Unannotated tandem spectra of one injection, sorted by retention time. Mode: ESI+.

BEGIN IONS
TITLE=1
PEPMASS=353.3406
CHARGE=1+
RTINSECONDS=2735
95.085 20
97.101 15
103.075 6
109.101 16
111.117 7
116.968 2
117.091 2
121.101 3
123.117 12
125.096 3
125.133 4
135.117 4
137.133 6
139.112 2
149.133 6
151.148 3
153.127 4
163.148 4
167.144 2
177.164 3
201.186 2
215.201 3
229.217 2
261.257 3
263.273 3
281.284 10
299.295 100
353.339 70
END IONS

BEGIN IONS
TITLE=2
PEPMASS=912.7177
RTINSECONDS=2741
227.238 13
465.905 17
581.595 12
600.119 14
630.262 28
649.591 15
650.634 12
652.823 38
672.551 13
688.567 13
717.780 13
753.398 15
765.877 17
792.646 13
825.567 40
826.554 15
827.485 28
828.558 26
854.673 18
856.567 12
870.348 21
876.631 13
878.970 25
880.858 13
886.251 16
894.803 43
895.635 40
912.721 100
END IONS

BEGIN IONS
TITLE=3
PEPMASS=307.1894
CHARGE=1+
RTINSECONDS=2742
57.029 3
71.032 8
85.043 22
99.043 10
141.039 19
148.933 100
166.928 32
251.057 2
289.121 25
END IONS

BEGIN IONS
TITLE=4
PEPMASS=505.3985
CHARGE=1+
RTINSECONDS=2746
149.087 5
179.156 3
252.213 3
277.276 3
312.209 5
335.339 5
339.405 3
355.245 4
359.375 5
374.312 3
393.433 3
401.267 3
403.423 3
412.221 6
434.277 7
444.247 3
445.247 8
447.077 3
447.773 3
449.275 6
487.530 100
489.890 7
497.042 10
END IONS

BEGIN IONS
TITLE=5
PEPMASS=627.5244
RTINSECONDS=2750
149.103 2
199.095 3
200.156 2
203.151 3
269.188 7
270.262 4
271.256 3
288.229 2
322.290 2
339.266 54
340.292 100
341.268 65
463.468 2
469.389 6
470.314 3
541.091 3
569.310 10
585.111 6
592.493 2
609.430 11
610.490 8
END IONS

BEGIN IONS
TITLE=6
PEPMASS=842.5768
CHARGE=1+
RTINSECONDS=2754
262.291 13
371.428 14
393.076 29
450.110 17
461.170 13
463.330 39
469.518 54
470.484 17
487.317 54
616.265 19
638.142 17
643.557 27
657.610 100
680.605 22
702.541 36
723.646 18
724.639 23
726.789 14
741.540 22
752.705 23
754.679 16
755.552 17
776.125 14
782.604 26
783.631 41
806.632 19
824.516 87
825.414 22
END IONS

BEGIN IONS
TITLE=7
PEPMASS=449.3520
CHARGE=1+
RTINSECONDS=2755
83.114 2
85.050 44
86.044 18
99.021 33
100.116 19
141.004 100
142.057 90
143.014 25
148.985 8
149.919 5
150.936 3
288.002 4
289.137 30
290.122 73
291.144 85
307.124 8
308.155 41
309.186 46
389.308 2
391.449 2
430.406 5
431.450 26
432.519 3
END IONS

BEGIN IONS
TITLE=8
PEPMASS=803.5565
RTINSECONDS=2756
203.098 6
204.115 5
219.166 100
220.138 75
221.114 19
561.243 3
562.271 3
730.324 13
784.575 2
785.733 11
786.571 34
END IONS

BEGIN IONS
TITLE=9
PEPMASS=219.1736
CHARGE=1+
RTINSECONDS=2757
95.131 3
135.134 6
141.103 3
149.114 12
155.010 2
157.102 4
159.111 7
163.184 8
175.907 8
177.174 10
191.214 6
201.036 21
203.217 100
203.926 2
END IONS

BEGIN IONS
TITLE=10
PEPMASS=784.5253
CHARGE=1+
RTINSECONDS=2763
95.085 2
120.966 2
125.000 3
146.982 5
184.073 100
203.144 4
207.999 4
219.174 13
220.178 5
227.200 3
228.204 2
256.236 2
260.164 2
313.273 11
445.231 3
459.248 2
599.503 9
601.517 2
END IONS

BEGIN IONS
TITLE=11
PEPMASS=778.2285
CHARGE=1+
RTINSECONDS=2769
183.983 17
281.013 12
282.020 6
283.014 7
297.049 7
299.109 6
355.132 12
356.070 6
357.128 10
371.106 19
372.109 11
373.091 18
391.207 3
429.101 11
430.141 9
431.094 21
445.097 11
446.159 7
447.162 16
503.135 15
504.209 18
505.149 41
519.089 4
521.171 13
741.228 5
742.090 7
743.155 100
760.597 4
END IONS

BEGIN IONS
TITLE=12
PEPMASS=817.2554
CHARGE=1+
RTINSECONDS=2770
184.023 34
219.143 12
220.200 9
353.437 13
371.409 10
385.369 14
425.401 10
461.348 74
463.327 52
469.545 44
518.465 8
584.406 9
631.609 10
645.565 11
671.788 8
687.565 11
719.719 14
729.395 15
739.142 9
754.568 8
756.147 25
756.907 10
757.577 60
758.535 13
769.866 11
798.764 36
799.750 100
800.730 23
END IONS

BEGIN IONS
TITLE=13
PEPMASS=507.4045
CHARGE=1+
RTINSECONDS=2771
169.035 13
228.901 30
271.868 11
336.369 17
346.866 42
364.876 23
374.439 11
390.407 19
402.024 15
472.448 13
475.075 14
489.480 100
END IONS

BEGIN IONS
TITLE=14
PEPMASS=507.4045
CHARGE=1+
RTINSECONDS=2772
225.014 2
282.968 3
283.943 2
363.357 3
379.386 3
409.365 4
417.301 2
419.336 3
422.416 2
447.455 8
448.389 4
449.372 7
450.040 26
461.558 5
471.576 7
475.324 2
477.535 3
489.439 100
490.548 27
498.461 3
END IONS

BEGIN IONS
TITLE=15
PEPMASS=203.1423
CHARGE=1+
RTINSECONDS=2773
108.965 6
113.134 8
115.975 12
121.146 24
122.945 5
133.049 25
142.012 7
143.082 69
147.123 22
149.972 4
157.036 28
161.060 100
161.931 44
175.175 55
180.011 34
183.144 4
185.226 40
186.122 26
188.202 20
192.944 19
END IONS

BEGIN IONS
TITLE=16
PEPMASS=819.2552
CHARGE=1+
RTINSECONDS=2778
184.050 30
433.384 27
450.423 12
459.452 19
461.288 26
462.333 12
463.217 17
464.290 21
465.349 9
469.442 10
481.282 22
507.337 64
608.708 13
634.164 11
634.788 100
647.586 26
679.203 13
723.637 14
730.805 12
734.352 19
757.768 13
758.667 17
759.757 36
773.568 12
776.130 11
785.724 10
800.958 43
801.762 67
END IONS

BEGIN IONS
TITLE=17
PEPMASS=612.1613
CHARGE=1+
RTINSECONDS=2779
94.052 6
96.892 8
103.869 6
135.846 6
149.046 12
161.158 7
167.980 8
184.875 6
207.032 10
223.064 74
225.043 25
241.083 6
273.943 7
281.051 88
285.010 20
299.062 56
311.295 63
317.878 10
342.401 8
355.070 100
357.067 18
460.713 6
495.666 7
550.331 26
558.626 8
578.170 8
583.942 7
605.150 6
END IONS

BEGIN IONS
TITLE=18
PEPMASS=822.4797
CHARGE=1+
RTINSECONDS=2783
184.112 5
385.257 8
386.244 15
459.292 20
460.311 29
483.310 30
484.373 39
496.893 4
518.505 5
560.323 4
604.346 48
623.528 100
629.163 5
637.760 5
639.553 6
650.538 5
724.737 19
735.528 4
737.514 4
762.524 12
763.600 27
766.612 4
779.881 5
786.456 6
787.614 4
790.504 6
804.612 23
805.800 7
END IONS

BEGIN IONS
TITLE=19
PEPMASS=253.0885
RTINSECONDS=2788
59.053 50
99.084 3
109.027 3
113.106 4
123.077 4
127.069 3
139.026 4
151.059 7
153.093 3
156.126 4
169.088 8
175.017 5
177.034 4
178.164 4
183.162 5
189.214 3
193.038 29
194.216 4
194.989 100
196.171 16
197.170 5
207.173 7
209.828 2
210.986 58
217.233 12
225.188 4
235.166 86
236.158 16
END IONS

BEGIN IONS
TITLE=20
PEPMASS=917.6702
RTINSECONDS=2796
469.379 61
470.385 100
471.370 62
END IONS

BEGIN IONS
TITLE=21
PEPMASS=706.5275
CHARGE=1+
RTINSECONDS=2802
125.000 2
184.073 100
185.077 23
186.078 10
END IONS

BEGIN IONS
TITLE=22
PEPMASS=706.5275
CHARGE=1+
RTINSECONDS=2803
184.001 100
184.989 26
185.984 12
470.440 3
688.699 2
END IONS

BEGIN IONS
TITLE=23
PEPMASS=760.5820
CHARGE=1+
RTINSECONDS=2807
183.963 83
504.432 2
575.557 100
619.606 2
662.587 3
701.571 11
742.642 5
END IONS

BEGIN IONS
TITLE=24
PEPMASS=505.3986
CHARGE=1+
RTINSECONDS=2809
123.007 7
149.100 8
155.028 10
167.018 6
220.983 7
228.964 6
250.108 10
279.935 6
299.062 12
321.211 6
343.140 8
363.431 11
368.320 7
375.449 10
397.444 6
405.171 10
417.469 9
431.365 6
445.531 21
446.370 21
447.364 17
450.291 11
469.503 7
473.353 6
487.488 100
488.515 32
490.371 17
496.525 25
END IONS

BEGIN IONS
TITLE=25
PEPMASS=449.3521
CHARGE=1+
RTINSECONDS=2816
85.023 34
86.048 13
99.037 27
100.035 13
141.039 87
142.058 67
143.051 16
148.914 7
149.908 6
150.990 3
167.058 2
289.125 44
290.175 100
291.149 97
307.163 7
308.200 21
309.182 23
392.898 3
431.412 12
432.714 3
END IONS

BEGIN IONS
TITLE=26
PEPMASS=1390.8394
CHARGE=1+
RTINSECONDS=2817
319.188 27
652.602 32
703.115 24
708.563 39
727.685 42
751.677 31
800.592 24
823.694 33
874.379 52
905.704 38
907.880 71
989.742 22
1016.508 23
1065.178 39
1066.698 21
1071.792 39
1176.944 100
1179.683 52
1211.042 67
1213.231 21
1245.743 27
1246.863 39
1272.421 24
1329.887 27
1331.728 71
1341.954 57
1347.316 35
1373.050 56
END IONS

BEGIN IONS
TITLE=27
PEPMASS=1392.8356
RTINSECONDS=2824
366.219 20
512.325 9
542.511 13
550.178 9
557.630 9
694.348 11
696.613 10
707.022 44
779.509 20
801.004 21
845.755 19
874.667 13
876.235 15
884.984 19
901.839 12
919.928 18
977.791 24
1137.350 100
1213.939 8
1228.205 28
1247.863 34
1249.859 9
1262.062 10
1312.901 17
1320.329 74
1363.519 12
1375.065 11
1376.008 9
END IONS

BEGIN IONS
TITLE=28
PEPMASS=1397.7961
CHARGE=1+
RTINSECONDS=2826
696.290 23
885.677 20
1250.809 100
1251.814 57
END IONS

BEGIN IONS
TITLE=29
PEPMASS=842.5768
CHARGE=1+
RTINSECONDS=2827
403.289 8
463.405 16
487.292 17
488.473 7
518.564 16
617.586 9
625.626 16
655.647 15
657.817 33
689.789 10
699.595 11
701.668 14
710.828 9
712.633 24
728.639 11
741.541 100
744.803 8
747.717 8
756.615 8
769.965 16
783.165 23
784.529 17
787.104 23
800.467 12
812.592 32
823.582 13
824.715 59
825.762 9
END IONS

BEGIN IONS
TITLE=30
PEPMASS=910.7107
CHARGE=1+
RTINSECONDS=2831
283.228 31
432.231 23
469.426 16
505.359 14
554.255 18
597.242 17
627.989 20
633.833 14
648.661 61
649.836 22
650.700 100
651.636 50
669.592 14
711.936 15
726.686 34
727.642 18
756.853 17
823.595 19
826.706 54
828.521 18
836.678 19
850.639 24
852.056 27
852.665 28
869.664 14
879.909 21
893.086 74
893.882 32
END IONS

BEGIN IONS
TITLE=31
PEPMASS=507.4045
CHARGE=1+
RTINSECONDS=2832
109.101 75
125.999 39
129.063 46
149.134 44
175.018 42
217.008 58
228.900 74
243.017 53
346.865 85
364.876 100
END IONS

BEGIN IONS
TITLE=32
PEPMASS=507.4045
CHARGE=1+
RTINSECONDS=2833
137.117 4
223.143 4
253.119 3
261.210 3
277.259 3
321.252 6
335.965 5
381.798 3
403.442 3
417.419 5
419.382 5
431.445 5
436.417 4
445.716 3
446.431 4
447.389 16
448.381 4
449.331 7
450.106 17
452.446 4
461.464 11
462.441 3
464.478 4
465.481 4
471.552 13
479.488 5
489.441 100
490.473 24
END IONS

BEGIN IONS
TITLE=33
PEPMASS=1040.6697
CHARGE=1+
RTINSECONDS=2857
536.580 35
554.638 4
652.107 2
698.618 4
713.334 2
802.202 2
820.062 2
833.211 3
860.713 16
868.224 3
877.880 6
878.754 9
886.840 2
921.694 3
929.604 3
930.725 4
954.452 3
956.680 5
973.542 3
980.803 3
1004.569 2
1010.542 4
1022.705 100
END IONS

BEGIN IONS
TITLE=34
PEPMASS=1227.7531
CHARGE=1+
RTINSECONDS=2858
268.960 44
463.551 70
482.475 68
528.410 36
597.172 42
703.731 28
742.614 44
821.954 100
844.178 36
844.840 34
870.328 28
890.018 27
917.767 34
1009.687 54
1044.597 25
1065.837 63
1069.786 51
1094.200 51
1108.846 41
1124.956 27
1133.893 35
1140.028 37
1183.871 31
1191.620 32
1197.404 48
1202.768 35
1210.286 71
1210.903 33
END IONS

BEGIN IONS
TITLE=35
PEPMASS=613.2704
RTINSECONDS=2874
239.163 47
269.155 2
327.278 46
339.980 25
594.779 7
596.186 100
END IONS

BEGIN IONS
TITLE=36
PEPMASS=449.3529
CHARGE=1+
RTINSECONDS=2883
85.022 33
86.037 11
99.026 22
100.998 2
141.068 80
142.091 62
143.077 14
148.928 51
149.939 45
151.012 22
166.932 18
167.969 14
169.018 8
289.073 33
290.129 100
291.230 100
307.352 15
308.200 54
309.202 65
383.366 3
389.291 5
391.345 4
393.307 2
407.727 4
413.345 4
430.332 6
431.408 36
432.409 4
END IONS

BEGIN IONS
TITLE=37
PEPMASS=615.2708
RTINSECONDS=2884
239.180 26
240.236 7
241.187 8
269.286 3
270.298 4
327.307 31
328.283 31
329.301 4
340.003 7
341.104 4
341.984 12
596.863 6
598.120 100
END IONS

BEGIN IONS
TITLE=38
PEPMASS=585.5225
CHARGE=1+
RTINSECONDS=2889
128.917 8
130.952 9
156.955 12
161.087 7
171.070 11
173.131 6
175.057 7
185.065 7
187.133 7
199.075 7
201.157 6
203.099 23
213.192 7
225.206 12
237.117 7
239.141 7
269.158 100
271.166 15
281.254 27
287.188 24
299.305 12
343.277 9
353.283 14
529.374 60
535.227 7
536.230 41
567.415 24
568.492 10
END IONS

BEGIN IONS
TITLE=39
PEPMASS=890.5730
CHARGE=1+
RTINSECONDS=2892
184.073 2
268.979 3
286.991 100
287.994 14
305.004 4
378.282 2
803.555 6
858.374 2
END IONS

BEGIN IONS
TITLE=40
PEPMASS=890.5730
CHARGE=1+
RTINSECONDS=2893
286.987 100
288.010 16
305.078 2
585.791 4
586.775 2
609.688 5
625.798 3
626.601 6
633.717 2
647.796 4
648.730 2
649.611 6
705.948 4
728.427 3
787.468 2
796.513 3
803.662 23
806.126 4
830.745 4
831.706 3
832.677 5
854.886 2
859.713 4
872.764 14
873.725 4
END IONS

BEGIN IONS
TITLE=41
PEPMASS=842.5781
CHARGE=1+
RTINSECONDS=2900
184.024 6
264.238 4
393.136 7
463.349 7
464.417 6
465.282 4
468.272 4
485.227 10
503.157 4
545.342 4
561.672 9
578.021 4
643.572 5
657.733 13
677.541 4
741.523 33
748.541 5
755.612 5
764.598 5
767.802 19
768.593 100
782.820 18
783.671 16
784.745 11
812.006 6
824.766 48
825.722 6
835.847 5
END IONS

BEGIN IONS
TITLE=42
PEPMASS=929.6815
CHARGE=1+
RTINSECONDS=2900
92.129 4
122.915 4
137.980 4
249.143 5
282.332 5
286.991 71
296.805 5
469.329 85
483.345 100
587.318 5
675.329 9
698.621 7
700.578 5
785.149 5
END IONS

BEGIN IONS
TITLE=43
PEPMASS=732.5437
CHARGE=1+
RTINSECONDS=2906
183.987 100
184.981 23
185.950 11
714.730 3
END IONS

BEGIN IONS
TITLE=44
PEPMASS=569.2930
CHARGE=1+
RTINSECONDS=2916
401.107 18
457.169 100
513.232 14
END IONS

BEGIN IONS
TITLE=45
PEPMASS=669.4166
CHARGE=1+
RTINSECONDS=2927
277.334 5
295.330 15
369.223 5
383.376 5
389.189 6
397.328 7
423.405 9
444.426 6
469.319 5
515.563 7
545.711 10
551.455 9
571.668 7
575.471 5
581.586 10
608.976 13
609.652 23
611.592 87
613.318 11
623.739 4
626.696 5
633.556 9
634.643 5
639.087 7
650.981 28
651.701 100
652.537 22
659.178 8
END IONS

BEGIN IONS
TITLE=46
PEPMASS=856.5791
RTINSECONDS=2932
183.947 100
185.093 27
186.031 9
502.508 5
526.457 4
531.654 3
574.634 5
578.636 5
584.467 3
600.572 4
649.774 4
657.583 5
671.594 9
672.641 5
684.589 7
712.803 3
769.508 21
795.156 7
795.924 3
796.680 8
797.658 10
798.849 5
802.593 3
813.635 3
814.332 3
820.726 9
838.571 26
839.674 12
END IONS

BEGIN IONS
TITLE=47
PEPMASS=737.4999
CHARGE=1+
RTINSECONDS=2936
184.010 51
185.031 10
337.286 6
345.161 7
415.989 7
435.318 6
464.504 7
465.567 6
482.485 88
483.519 100
551.904 9
552.670 37
569.637 11
595.543 18
596.560 40
597.300 5
639.615 56
660.532 7
664.591 6
677.706 19
678.625 28
679.622 31
692.737 5
694.809 6
716.055 6
719.012 31
719.807 49
720.825 11
END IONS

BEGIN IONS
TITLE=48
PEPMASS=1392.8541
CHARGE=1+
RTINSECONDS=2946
288.951 8
369.320 35
561.843 87
614.667 53
617.622 14
662.754 35
704.896 32
798.271 39
800.799 49
844.650 45
881.794 22
951.766 33
967.814 31
972.860 33
1018.586 32
1037.863 23
1043.457 52
1058.083 55
1081.468 97
1128.449 34
1249.889 100
1317.030 53
1318.708 15
1331.225 61
1347.058 74
1360.977 40
1371.870 47
1375.634 82
END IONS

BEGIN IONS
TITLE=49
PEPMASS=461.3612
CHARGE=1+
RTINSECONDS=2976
83.115 4
85.066 34
99.049 36
113.032 11
141.043 69
148.955 12
155.032 69
289.069 100
303.088 94
307.157 30
321.180 23
443.479 5
END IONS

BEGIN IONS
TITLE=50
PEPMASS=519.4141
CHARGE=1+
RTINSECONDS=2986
123.157 4
221.079 5
223.120 3
255.247 3
291.234 3
293.320 3
294.917 3
311.378 4
313.322 3
355.417 3
365.359 4
387.448 2
389.105 3
393.376 4
407.502 3
445.386 4
457.531 3
459.287 10
461.323 16
463.507 5
469.950 3
473.437 5
474.497 3
477.489 10
484.362 3
501.550 100
502.563 15
510.530 3
END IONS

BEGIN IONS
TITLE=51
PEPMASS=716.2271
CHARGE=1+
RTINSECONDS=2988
125.000 2
146.982 2
147.066 3
149.045 8
184.073 100
185.077 5
207.031 2
221.084 5
223.064 12
225.043 7
237.080 56
266.999 10
281.051 21
285.010 18
297.084 2
299.062 14
311.097 3
341.018 41
355.070 91
359.029 28
371.101 5
415.038 2
429.089 14
670.406 2
END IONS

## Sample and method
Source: Homo sapiens
MS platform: LTQ Orbitrap Velos
Method: lipidomics, positive mode
Treatment: MERS-CoV expressing RFP infection
Time: 3 hours
Material: Calu-3 2B4 cells
Title: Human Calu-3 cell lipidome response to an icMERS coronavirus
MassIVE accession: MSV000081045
